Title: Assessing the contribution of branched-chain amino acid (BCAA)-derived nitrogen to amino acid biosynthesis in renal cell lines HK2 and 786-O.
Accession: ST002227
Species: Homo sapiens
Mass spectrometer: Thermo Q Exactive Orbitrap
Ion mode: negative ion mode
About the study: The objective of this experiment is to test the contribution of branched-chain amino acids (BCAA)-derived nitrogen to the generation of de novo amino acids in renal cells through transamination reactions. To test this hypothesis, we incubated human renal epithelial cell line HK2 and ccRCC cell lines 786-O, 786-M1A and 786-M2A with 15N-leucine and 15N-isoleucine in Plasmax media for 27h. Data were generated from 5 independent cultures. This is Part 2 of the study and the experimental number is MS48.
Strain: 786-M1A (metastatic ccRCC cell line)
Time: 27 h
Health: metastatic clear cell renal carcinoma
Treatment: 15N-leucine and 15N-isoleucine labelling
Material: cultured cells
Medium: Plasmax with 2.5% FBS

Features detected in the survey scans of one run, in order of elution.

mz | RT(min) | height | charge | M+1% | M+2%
148.007 | 3.06 | 8.3e4 | - | - | -
268.924 | 3.06 | 7.2e4 | - | - | -
277.144 | 3.06 | 5.7e4 | - | - | -
166.017 | 3.08 | 4.3e5 | - | - | -
94.993 | 3.08 | 6.9e4 | - | - | -
144.030 | 3.08 | 5.7e4 | - | - | -
312.010 | 3.08 | 5.6e4 | - | - | -
127.040 | 3.08 | 5.3e4 | - | - | -
190.071 | 3.10 | 9.8e4 | - | - | -
262.907 | 3.10 | 4.9e4 | - | - | -
134.047 | 3.12 | 3.3e5 | - | - | -
334.895 | 3.12 | 2.6e5 | - | - | -
216.087 | 3.12 | 1.4e5 | - | - | -
256.919 | 3.12 | 5.9e4 | - | - | -
330.860 | 3.12 | 4.8e4 | - | - | -
82.954 | 3.14 | 3.0e5 | - | - | -
167.931 | 3.14 | 1.5e5 | - | - | -
400.867 | 3.14 | 1.4e5 | - | - | -
84.951 | 3.14 | 9.8e4 | - | - | -
222.914 | 3.14 | 5.6e4 | - | - | -
329.084 | 3.14 | 4.9e4 | - | - | -
196.028 | 3.17 | 6.8e4 | - | - | -
160.061 | 3.19 | 7.1e5 | 1 | 6 | -
197.031 | 3.19 | 4.9e5 | 1 | 8 | -
332.859 | 3.19 | 5.3e4 | - | - | -
138.019 | 3.21 | 5.9e5 | - | - | -
116.928 | 3.21 | 5.3e5 | - | - | -
129.092 | 3.21 | 5.2e5 | - | - | -
80.917 | 3.21 | 1.4e5 | - | - | -
292.891 | 3.21 | 5.5e4 | - | - | -
328.878 | 3.21 | 4.9e4 | - | - | -
125.900 | 3.23 | 2.4e5 | - | - | -
181.050 | 3.23 | 1.2e5 | - | - | -
155.946 | 3.23 | 6.0e4 | - | - | -
90.027 | 3.25 | 3.8e5 | - | - | -
162.959 | 3.25 | 2.9e5 | - | - | -
294.903 | 3.25 | 2.1e5 | - | - | -
310.901 | 3.25 | 9.8e4 | - | - | -
188.939 | 3.28 | 1.6e5 | - | - | -
312.913 | 3.30 | 8.8e4 | - | - | -
343.072 | 3.30 | 8.4e4 | - | - | -
94.030 | 3.30 | 8.2e4 | - | - | -
125.900 | 3.32 | 2.3e5 | - | - | -
377.982 | 3.32 | 5.4e4 | - | - | -
228.931 | 3.34 | 4.0e5 | - | - | -
85.029 | 3.34 | 2.4e5 | - | - | -
202.071 | 3.34 | 6.2e4 | - | - | -
244.905 | 3.34 | 5.3e4 | - | - | -
244.170 | 3.36 | 6.6e4 | - | - | -
94.993 | 3.36 | 5.0e4 | - | - | -
105.055 | 3.36 | 4.9e4 | - | - | -
187.041 | 3.38 | 5.9e5 | 1 | 7 | -
84.009 | 3.38 | 3.5e5 | - | - | -
156.963 | 3.38 | 3.4e5 | - | - | -
186.045 | 3.38 | 1.3e5 | - | - | -
156.943 | 3.45 | 8.6e4 | - | - | -
129.092 | 3.47 | 5.7e5 | 1 | 9 | -
76.970 | 3.47 | 2.0e5 | - | - | -
101.981 | 3.49 | 7.5e4 | - | - | -
313.930 | 3.53 | 2.7e5 | - | - | -
129.019 | 3.53 | 6.7e4 | - | - | -
94.993 | 3.53 | 5.8e4 | - | - | -
115.003 | 3.55 | 1.9e5 | - | - | -
236.952 | 3.55 | 5.3e4 | - | - | -
129.092 | 3.57 | 5.6e5 | - | - | -
201.012 | 3.59 | 8.7e4 | - | - | -
208.118 | 3.59 | 8.1e4 | - | - | -
140.010 | 3.62 | 1.0e5 | - | - | -
235.072 | 3.62 | 7.2e4 | - | - | -
235.953 | 3.64 | 4.7e5 | - | - | -
125.900 | 3.64 | 2.5e5 | - | - | -
115.003 | 3.64 | 2.4e5 | - | - | -
204.063 | 3.64 | 2.0e5 | 1 | 12 | -
211.133 | 3.64 | 6.8e4 | - | - | -
243.061 | 3.64 | 6.5e4 | - | - | -
249.048 | 3.66 | 4.2e5 | 1 | 12 | -
338.036 | 3.66 | 3.3e5 | 1 | 12 | -
351.132 | 3.66 | 2.7e5 | 1 | 23 | -
147.045 | 3.66 | 1.7e5 | - | - | -
306.057 | 3.66 | 1.1e5 | - | - | -
375.999 | 3.66 | 9.3e4 | - | - | -
310.028 | 3.66 | 8.3e4 | - | - | -
481.963 | 3.66 | 7.4e4 | - | - | -
215.837 | 3.66 | 7.0e4 | - | - | -
415.992 | 3.66 | 6.9e4 | - | - | -
314.930 | 3.66 | 5.1e4 | - | - | -
303.095 | 3.66 | 4.9e4 | - | - | -
92.025 | 3.68 | 6.6e4 | - | - | -
135.066 | 3.70 | 6.3e5 | 1 | 5 | 4
111.020 | 3.70 | 2.6e5 | - | - | -
248.053 | 3.70 | 1.3e5 | 1 | 13 | -
184.967 | 3.72 | 1.8e5 | - | - | -
91.040 | 3.72 | 1.1e5 | - | - | -
315.096 | 3.72 | 9.4e4 | - | - | -
239.039 | 3.72 | 8.5e4 | - | - | -
184.085 | 3.74 | 1.0e5 | - | - | -
111.020 | 3.79 | 3.9e5 | - | - | -
76.970 | 3.79 | 2.0e5 | - | - | -
126.905 | 3.79 | 1.4e5 | - | - | -
146.045 | 3.81 | 6.5e5 | - | - | -
